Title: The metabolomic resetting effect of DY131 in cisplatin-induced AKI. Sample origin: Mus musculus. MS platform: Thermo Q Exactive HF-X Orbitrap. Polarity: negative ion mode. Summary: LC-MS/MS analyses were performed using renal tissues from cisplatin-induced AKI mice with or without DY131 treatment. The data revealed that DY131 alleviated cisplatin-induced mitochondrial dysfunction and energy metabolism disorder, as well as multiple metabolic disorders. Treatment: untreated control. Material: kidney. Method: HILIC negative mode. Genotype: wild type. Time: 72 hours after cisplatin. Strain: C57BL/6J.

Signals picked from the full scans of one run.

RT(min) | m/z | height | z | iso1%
3.23 | 381.049 | 1.9e5 | - | -
3.23 | 198.017 | 1.8e5 | - | -
3.23 | 847.645 | 1.7e5 | - | -
3.23 | 230.024 | 9.1e4 | - | -
3.23 | 846.632 | 8.7e4 | - | -
3.23 | 156.006 | 8.4e4 | - | -
3.23 | 849.643 | 7.1e4 | - | -
3.23 | 245.093 | 6.7e4 | - | -
3.23 | 819.615 | 6.6e4 | - | -
3.23 | 191.978 | 6.5e4 | - | -
3.23 | 188.019 | 3.7e4 | - | -
3.24 | 184.097 | 2.0e5 | - | -
3.24 | 168.913 | 1.6e5 | - | -
3.24 | 194.955 | 9.0e4 | - | -
3.24 | 78.958 | 7.7e4 | - | -
3.24 | 206.031 | 5.8e4 | - | -
3.24 | 82.953 | 4.8e4 | - | -
3.24 | 158.909 | 3.9e4 | - | -
3.26 | 297.152 | 1.4e5 | - | -
3.26 | 144.029 | 7.2e4 | - | -
3.26 | 469.100 | 5.9e4 | - | -
3.26 | 124.970 | 5.3e4 | - | -
3.27 | 253.092 | 1.9e5 | - | -
3.27 | 155.982 | 1.4e5 | - | -
3.27 | 552.273 | 1.4e5 | - | -
3.27 | 85.028 | 1.4e5 | - | -
3.27 | 114.018 | 1.3e5 | - | -
3.27 | 231.968 | 5.9e4 | - | -
3.27 | 283.083 | 5.6e4 | - | -
3.27 | 193.071 | 4.9e4 | - | -
3.27 | 138.969 | 4.1e4 | - | -
3.29 | 177.039 | 2.4e5 | - | -
3.29 | 371.207 | 1.7e5 | - | -
3.29 | 164.996 | 1.3e5 | - | -
3.29 | 88.003 | 1.2e5 | - | -
3.29 | 148.039 | 1.1e5 | - | -
3.29 | 96.959 | 1.0e5 | - | -
3.29 | 605.370 | 9.6e4 | 2 | 88
3.29 | 137.023 | 8.7e4 | - | -
3.29 | 277.155 | 8.2e4 | - | -
3.29 | 169.061 | 7.3e4 | - | -
3.29 | 196.001 | 7.0e4 | - | -
3.29 | 166.993 | 6.2e4 | - | -
3.30 | 251.078 | 1.9e5 | - | -
3.30 | 365.121 | 1.3e5 | - | -
3.30 | 233.079 | 1.3e5 | - | -
3.30 | 149.044 | 1.0e5 | - | -
3.30 | 295.024 | 8.8e4 | - | -
3.30 | 86.023 | 7.2e4 | - | -
3.32 | 219.038 | 2.4e5 | - | -
3.32 | 159.029 | 2.2e5 | - | -
3.32 | 687.543 | 1.8e5 | - | -
3.32 | 97.757 | 1.5e5 | - | -
3.32 | 110.035 | 1.4e5 | - | -
3.32 | 798.576 | 1.4e5 | - | -
3.32 | 685.528 | 9.6e4 | - | -
3.32 | 158.060 | 5.8e4 | - | -
3.32 | 291.083 | 5.2e4 | - | -
3.32 | 864.575 | 4.4e4 | - | -
3.33 | 165.983 | 1.5e5 | - | -
3.33 | 174.991 | 1.4e5 | - | -
3.33 | 147.029 | 1.1e5 | - | -
3.33 | 266.994 | 9.3e4 | - | -
3.33 | 75.007 | 8.3e4 | - | -
3.33 | 210.023 | 5.4e4 | - | -
3.33 | 289.067 | 5.2e4 | - | -
3.35 | 102.018 | 1.4e5 | - | -
3.35 | 303.232 | 1.2e5 | - | -
3.35 | 179.037 | 9.1e4 | - | -
3.35 | 143.107 | 7.1e4 | - | -
3.35 | 125.034 | 7.1e4 | - | -
3.36 | 131.034 | 2.1e5 | - | -
3.36 | 281.248 | 1.5e5 | - | -
3.36 | 392.195 | 8.9e4 | - | -
3.36 | 105.018 | 6.3e4 | - | -
3.38 | 279.232 | 1.7e5 | - | -
3.38 | 84.008 | 1.3e5 | - | -
3.38 | 462.175 | 1.2e5 | - | -
3.38 | 847.642 | 9.9e4 | - | -
3.38 | 127.014 | 6.6e4 | - | -
3.39 | 300.039 | 2.3e5 | - | -
3.39 | 843.658 | 1.8e5 | 1 | 43
3.39 | 164.020 | 1.2e5 | - | -
3.39 | 969.712 | 1.1e5 | - | -
3.39 | 967.697 | 9.2e4 | - | -
3.39 | 142.050 | 7.3e4 | - | -
3.39 | 80.964 | 6.4e4 | - | -
3.41 | 195.010 | 2.1e5 | - | -
3.41 | 239.039 | 1.4e5 | - | -
3.41 | 278.050 | 1.3e5 | - | -
3.41 | 209.031 | 1.0e5 | - | -
3.41 | 273.028 | 7.3e4 | - | -
3.42 | 253.217 | 5.4e4 | - | -
3.44 | 857.587 | 1.4e5 | 1 | 32
3.44 | 130.013 | 1.2e5 | - | -
3.44 | 173.008 | 7.9e4 | - | -
3.45 | 74.023 | 1.5e5 | - | -
3.45 | 254.114 | 1.2e5 | - | -
3.45 | 186.076 | 1.0e5 | - | -
3.45 | 137.034 | 9.2e4 | - | -
3.47 | 738.542 | 1.5e5 | - | -
3.47 | 374.176 | 1.4e5 | - | -
3.47 | 243.170 | 7.7e4 | - | -
3.48 | 798.576 | 1.4e5 | 1 | 52
3.48 | 747.564 | 1.4e5 | - | -
3.48 | 373.150 | 7.1e4 | - | -
3.48 | 803.590 | 6.1e4 | - | -
3.48 | 225.168 | 4.3e4 | - | -
3.50 | 842.550 | 2.0e5 | - | -
3.50 | 209.103 | 6.9e4 | - | -
3.51 | 918.614 | 1.0e5 | - | -
3.51 | 197.092 | 8.6e4 | - | -
3.53 | 552.309 | 2.3e5 | 1 | 34
3.53 | 202.025 | 2.9e4 | - | -
3.54 | 193.001 | 1.7e5 | - | -
3.54 | 110.024 | 6.4e4 | - | -
3.56 | 184.097 | 2.0e5 | - | -
3.56 | 199.037 | 1.8e5 | - | -
3.56 | 156.990 | 1.6e5 | - | -
3.56 | 203.022 | 4.5e4 | - | -
3.57 | 262.093 | 1.3e5 | - | -
3.57 | 538.351 | 9.6e4 | - | -
3.57 | 146.023 | 8.3e4 | - | -
3.57 | 166.050 | 8.2e4 | - | -
3.57 | 469.100 | 7.7e4 | - | -
3.59 | 843.541 | 2.4e5 | - | -
3.59 | 152.034 | 1.4e5 | - | -
3.60 | 95.951 | 1.7e5 | - | -
3.60 | 464.313 | 1.6e5 | - | -
3.60 | 151.060 | 1.2e5 | - | -
3.60 | 161.045 | 1.1e5 | - | -
3.60 | 206.154 | 7.3e4 | - | -
3.60 | 143.107 | 6.9e4 | - | -
3.60 | 293.176 | 6.2e4 | - | -
3.60 | 169.061 | 5.4e4 | - | -
3.60 | 241.072 | 4.7e4 | - | -
3.60 | 167.034 | 4.1e4 | - | -
3.62 | 157.122 | 1.3e5 | - | -
3.62 | 309.170 | 1.3e5 | - | -
3.62 | 244.082 | 7.7e4 | - | -
3.62 | 73.028 | 5.5e4 | - | -
3.62 | 328.184 | 3.9e4 | - | -
3.64 | 596.393 | 1.0e5 | - | -
3.64 | 303.232 | 9.8e4 | - | -
3.64 | 608.393 | 7.8e4 | - | -
3.65 | 138.019 | 1.8e5 | - | -
3.65 | 781.503 | 1.7e5 | - | -
3.65 | 214.107 | 1.3e5 | - | -
3.65 | 257.114 | 5.6e4 | - | -
3.65 | 74.024 | 5.3e4 | - | -
3.67 | 283.264 | 2.2e5 | 1 | 19
3.67 | 268.155 | 1.7e5 | - | -
3.67 | 621.387 | 1.2e5 | - | -
3.67 | 245.012 | 6.5e4 | - | -
3.68 | 780.483 | 8.9e4 | - | -
3.71 | 325.089 | 7.2e4 | - | -
3.71 | 240.098 | 5.8e4 | - | -
3.71 | 94.029 | 3.9e4 | - | -
3.71 | 164.034 | 2.5e4 | - | -
3.73 | 557.319 | 2.3e5 | - | -
3.73 | 530.300 | 2.2e5 | - | -
3.73 | 596.357 | 1.4e5 | - | -
3.73 | 409.235 | 1.1e5 | - | -
3.73 | 130.086 | 9.4e4 | - | -
3.73 | 306.131 | 8.2e4 | - | -
3.73 | 114.018 | 7.3e4 | - | -
3.73 | 532.298 | 6.0e4 | - | -
3.73 | 200.092 | 3.7e4 | - | -
3.73 | 213.087 | 3.0e4 | - | -
3.73 | 212.092 | 2.9e4 | - | -
3.73 | 207.050 | 2.8e4 | - | -
3.74 | 758.499 | 1.2e5 | 1 | 42
3.74 | 760.511 | 1.2e5 | 1 | 56
3.74 | 196.001 | 4.6e4 | - | -
3.76 | 110.035 | 1.0e5 | - | -
3.76 | 182.012 | 8.0e4 | - | -
3.76 | 124.039 | 6.5e4 | - | -
3.76 | 183.076 | 5.4e4 | - | -
3.76 | 149.968 | 4.6e4 | - | -
3.76 | 295.227 | 4.4e4 | - | -
3.76 | 137.023 | 4.3e4 | - | -
3.76 | 317.109 | 3.0e4 | - | -
3.77 | 390.169 | 5.9e4 | - | -
3.77 | 275.022 | 4.6e4 | - | -
3.79 | 84.044 | 2.0e5 | - | -
3.79 | 225.018 | 5.2e4 | - | -
3.79 | 140.034 | 2.8e4 | - | -
3.79 | 247.000 | 2.8e4 | - | -
3.79 | 271.227 | 2.5e4 | - | -
3.79 | 194.081 | 2.1e4 | - | -
3.79 | 71.013 | 1.6e4 | - | -
3.80 | 476.278 | 2.4e5 | - | -
3.80 | 218.006 | 6.0e4 | - | -
3.80 | 282.251 | 2.8e4 | - | -
3.82 | 94.979 | 9.2e4 | - | -
3.82 | 132.867 | 5.9e4 | - | -
3.83 | 450.262 | 1.0e5 | - | -
3.83 | 213.016 | 2.2e4 | - | -
3.85 | 197.042 | 1.9e5 | - | -
3.85 | 146.965 | 1.4e5 | - | -
